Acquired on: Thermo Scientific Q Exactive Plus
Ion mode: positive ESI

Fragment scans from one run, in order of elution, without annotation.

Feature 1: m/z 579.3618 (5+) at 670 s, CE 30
> 70 %: m/z 221.1384
30–70 %: m/z 199.1252,243.1515
10–30 %: m/z 207.6385,219.1228,221.6403,229.6517,243.6532,251.6648,265.1646,270.8394,273.6779,283.1752,285.5149,295.6918,309.1914,327.2010,353.2166,572.3533,572.5531,572.7524,575.7582,575.9573,576.1579
≤ 10 %: m/z 235.1172,317.7053,576.3616,635.3888

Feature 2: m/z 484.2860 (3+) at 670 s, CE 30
> 70 %: m/z 110.0362
30–70 %: m/z 133.0858
10–30 %: m/z 110.5378,149.0233,177.1120,193.0494,221.1382,237.0757,281.1020,325.1283,369.1547
≤ 10 %: m/z 102.0675,124.0805,154.0625,176.0755,198.0888,199.1250,229.1072,239.1496,251.1203,273.1333,295.1465,317.1597,339.1720,393.5554,413.1795,472.9361,473.2703

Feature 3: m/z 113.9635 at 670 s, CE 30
> 70 %: m/z 68.1762,97.4253
30–70 %: m/z 68.1803
10–30 %: m/z 54.4496,58.4416,61.1475,65.5235,94.0165

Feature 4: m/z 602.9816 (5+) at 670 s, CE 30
> 70 %: m/z 221.1384
30–70 %: m/z 229.6516,243.1514,596.1721,599.3775,599.5775,599.7791
10–30 %: m/z 207.6386,221.6397,251.6647,265.1645,270.8398,273.6776,283.1747,285.5148,295.6917,300.1915,305.8660,309.1910,317.7038,320.5416,327.2014,595.9719,596.3723,596.5737,599.9777,679.4211,723.4443

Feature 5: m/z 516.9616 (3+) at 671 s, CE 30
> 70 %: m/z 133.0857,237.0756
30–70 %: m/z 110.0360,149.0232,177.1119,193.0493
10–30 %: m/z 199.1250,221.1382,238.0789,281.1014
≤ 10 %: m/z 110.5373,117.0542,117.0906,124.0806,131.0704,134.0893,142.9384,146.0934,155.0987,175.0966,176.0750,194.0525,207.6380,243.1510,251.6648,255.0867,283.1755,325.1287

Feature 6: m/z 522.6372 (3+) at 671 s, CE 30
> 70 %: m/z 193.0493,237.0755
30–70 %: m/z 110.0360,133.0857,149.0232
10–30 %: m/z 177.1119,221.1383,281.1018
≤ 10 %: m/z 110.5373,117.0543,117.0904,124.0801,131.0698,146.0934,155.0987,175.0961,176.0750,194.0530,198.0882,199.1252,207.6385,238.0785,243.1513,251.6633,283.1752,325.1284,656.9075,665.4192

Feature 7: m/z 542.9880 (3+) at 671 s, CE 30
> 70 %: m/z 193.0493,237.0756
30–70 %: m/z 133.0857,149.0232
10–30 %: m/z 177.1119,221.1384,238.0791
≤ 10 %: m/z 124.0803,131.0701,155.0988,175.0963,194.0527,199.1248,229.6517,243.1514,251.6649,265.1645,281.1016,325.1280,369.1536,678.9189,679.4201,687.4310,687.9335,709.4454,709.9457,805.4652,805.9664

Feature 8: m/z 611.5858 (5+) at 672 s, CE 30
> 70 %: m/z 221.1383,608.3823
30–70 %: m/z 243.1511,604.7764,604.9766,605.1774,608.1818,608.5827
10–30 %: m/z 221.6401,229.6518,251.6645,265.1644,273.6775,283.1746,285.5152,295.6916,300.1903,309.1905,317.7051,320.5414,327.2000,349.8916,353.2159,605.3810,608.7829,608.9824,611.5853,723.4440

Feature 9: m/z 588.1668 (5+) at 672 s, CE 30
> 70 %: m/z 221.1383
30–70 %: m/z 243.1517
10–30 %: m/z 207.6384,219.1228,221.6400,222.1414,229.6518,235.1174,236.6409,239.1489,251.6646,265.1651,273.6775,283.1756,309.1903,325.2036,327.2013,353.2163,371.2282,397.2435,581.1614,581.3540,581.5604,584.5604,584.7623,584.9606,585.1669
≤ 10 %: m/z 285.5157

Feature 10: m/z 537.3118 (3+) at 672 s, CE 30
> 70 %: m/z 237.0755
30–70 %: m/z 133.0857,193.0493
10–30 %: m/z 149.0231,177.1118,221.1384,238.0787,281.1018
≤ 10 %: m/z 117.0542,117.0910,124.0803,131.0701,134.0886,146.0934,155.0990,175.0960,194.0530,199.1250,229.6513,243.1514,251.6646,265.1646,273.6777,325.1274,369.1545,678.9210,687.4274,687.9321

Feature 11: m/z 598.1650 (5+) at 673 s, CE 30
> 70 %: m/z 221.1382
30–70 %: m/z 243.1512
10–30 %: m/z 221.6399,229.6514,251.6648,265.1641,283.1746,309.1909,327.2006,371.2267
≤ 10 %: m/z 207.6378,212.1327,219.1222,222.1408,235.1173,239.1478,243.6529,256.1634,270.8389,273.6772,285.5156,353.2168,397.2427,415.2535,459.2835,591.3591,593.9683,635.3828

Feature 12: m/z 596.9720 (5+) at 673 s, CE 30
> 70 %: m/z 221.1382
30–70 %: m/z 243.1514,593.5673,593.7674
10–30 %: m/z 207.6385,221.6401,229.6520,251.6646,265.1649,270.8401,273.6779,283.1745,285.5150,295.6905,309.1917,327.2017,353.2181,590.1624,590.3643,593.3672,593.9674,596.9696
≤ 10 %: m/z 219.1223,239.1483,243.6525,280.6668,594.1712,696.4338
